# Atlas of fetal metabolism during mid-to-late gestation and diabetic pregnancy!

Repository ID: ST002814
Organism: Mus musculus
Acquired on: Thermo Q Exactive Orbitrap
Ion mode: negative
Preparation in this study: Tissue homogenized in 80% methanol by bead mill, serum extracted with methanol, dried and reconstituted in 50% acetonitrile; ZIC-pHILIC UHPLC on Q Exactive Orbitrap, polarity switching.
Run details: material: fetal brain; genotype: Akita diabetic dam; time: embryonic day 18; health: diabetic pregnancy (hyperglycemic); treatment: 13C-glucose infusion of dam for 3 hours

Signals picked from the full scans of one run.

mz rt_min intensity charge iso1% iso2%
165.9981 0.44 1.8e4 - - -
94.9915 0.44 1.6e4 - - -
166.0646 0.55 1.5e4 - - -
182.9272 0.61 2.3e4 - - -
184.9370 0.61 1.5e4 - - -
182.9909 0.78 1.0e5 - - -
94.9912 0.78 1.3e4 - - -
182.9817 0.84 1.4e4 - - -
166.0605 0.95 2.1e4 - - -
167.0525 0.95 2.1e4 - - -
166.0774 1.00 3.4e4 - - -
184.9888 1.12 3.3e4 - - -
184.9518 1.12 2.4e4 - - -
154.9459 1.18 1.8e4 - - -
172.9567 1.23 1.7e5 - - -
183.0304 1.23 8.9e4 - - -
182.9307 1.23 3.2e4 - - -
166.1114 1.23 2.7e4 - - -
343.0625 1.23 1.7e4 - - -
94.9915 1.23 1.4e4 - - -
832.5120 1.40 2.3e5 1 63 -
857.5165 1.40 2.1e5 1 81 -
819.5168 1.40 1.3e5 - - -
838.5600 1.40 1.2e5 - - -
182.8982 1.40 1.2e5 - - -
760.5140 1.40 1.2e5 - - -
745.5023 1.40 9.3e4 - - -
841.5014 1.40 8.6e4 - - -
92.7270 1.40 8.4e4 - - -
98.3960 1.40 4.5e4 - - -
788.5190 1.45 2.4e5 1 72 -
485.5583 1.45 2.3e5 - - -
485.3892 1.45 1.8e5 1 30 -
722.5120 1.45 1.4e5 1 42 -
806.4959 1.45 1.4e5 - - -
878.4965 1.45 1.4e5 1 34 -
774.5420 1.45 1.3e5 1 49 -
182.9366 1.45 1.3e5 - - -
416.7598 1.45 1.2e5 - - -
773.5337 1.45 1.2e5 - - -
547.3252 1.45 1.1e5 - - -
716.5218 1.45 9.9e4 - - -
880.5097 1.45 8.6e4 - - -
808.5105 1.45 8.5e4 - - -
367.3573 1.45 7.0e4 - - -
714.5062 1.45 6.2e4 - - -
547.6142 1.45 6.1e4 - - -
325.3108 1.45 5.6e4 - - -
817.5034 1.45 5.4e4 - - -
184.9325 1.45 4.3e4 - - -
88.0613 1.49 2.4e5 - - -
470.2558 1.49 2.2e5 - - -
894.5842 1.49 1.9e5 1 48 -
469.2481 1.49 1.6e5 - - -
368.2619 1.49 1.5e5 - - -
121.3211 1.49 1.4e5 - - -
772.5268 1.49 1.2e5 - - -
313.0780 1.49 1.2e5 - - -
637.3053 1.49 1.2e5 - - -
335.1517 1.49 9.1e4 - - -
896.5978 1.49 8.5e4 - - -
760.4865 1.49 8.2e4 - - -
427.3211 1.49 7.2e4 - - -
88.0598 1.49 7.0e4 - - -
309.2792 1.49 6.7e4 - - -
564.3430 1.49 6.6e4 - - -
339.3258 1.49 4.4e4 - - -
91.0634 1.49 4.3e4 - - -
255.2467 1.54 2.2e5 - - -
864.5374 1.54 2.1e5 1 58 -
326.2691 1.54 2.0e5 - - -
485.4073 1.54 1.9e5 - - -
342.2475 1.54 1.9e5 1 29 -
280.2348 1.54 1.6e5 - - -
91.1758 1.54 1.6e5 - - -
227.1129 1.54 1.5e5 - - -
329.2483 1.54 1.4e5 - - -
267.0918 1.54 1.3e5 - - -
400.3058 1.54 1.2e5 - - -
255.2881 1.54 1.2e5 - - -
555.2714 1.54 1.2e5 - - -
88.1728 1.54 1.1e5 - - -
359.1445 1.54 1.0e5 - - -
838.5233 1.54 9.2e4 - - -
90.9519 1.54 8.7e4 - - -
307.2638 1.54 8.3e4 - - -
70.8159 1.54 8.2e4 - - -
319.2272 1.54 8.0e4 - - -
255.2066 1.54 7.7e4 - - -
357.2796 1.54 6.8e4 - - -
295.1231 1.54 6.7e4 - - -
269.0895 1.54 6.4e4 - - -
333.2796 1.54 6.2e4 - - -
485.1321 1.54 6.0e4 - - -
358.2415 1.54 5.7e4 - - -
373.2588 1.54 5.6e4 - - -
485.4235 1.54 5.4e4 - - -
671.4593 1.54 5.1e4 - - -
738.4919 1.59 2.4e5 1 44 -
280.2024 1.59 2.2e5 - - -
